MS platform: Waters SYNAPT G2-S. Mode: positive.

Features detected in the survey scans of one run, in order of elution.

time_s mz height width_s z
69 255.067 3.4e3 8 -
69 804.485 3.4e3 30 -
69 878.813 2.3e3 6 -
69 616.460 2.2e3 7 -
70 980.590 3.6e3 29 -
70 1033.762 3.5e3 22 -
70 512.413 3.4e3 29 -
70 1041.299 2.7e3 12 -
70 520.331 2.5e3 15 -
70 666.639 2.2e3 16 -
70 1112.664 2.2e3 9 -
70 1019.781 2.1e3 11 -
70 427.388 2.0e3 8 -
70 1025.616 1.7e3 8 -
71 246.136 5.8e3 13 -
71 241.236 5.3e3 41 -
71 1124.819 3.2e3 18 -
71 1036.767 3.2e3 15 -
71 138.055 3.0e3 35 -
71 684.566 2.8e3 24 -
71 369.383 2.7e3 26 -
71 1068.643 2.7e3 14 -
71 716.435 2.5e3 16 -
71 832.502 2.3e3 11 -
72 258.110 8.4e3 20 -
72 228.087 7.6e3 5 -
72 331.081 6.2e3 7 -
72 214.069 5.0e3 8 -
72 393.172 4.0e3 18 -
72 155.089 3.9e3 13 -
72 230.043 3.6e3 9 -
72 978.759 3.5e3 22 -
72 290.103 3.4e3 8 -
72 269.267 3.4e3 21 -
72 848.512 3.2e3 27 -
72 1168.850 3.1e3 12 -
72 693.613 2.9e3 7 -
72 634.449 2.7e3 19 -
72 978.123 2.5e3 13 -
72 848.625 2.3e3 7 -
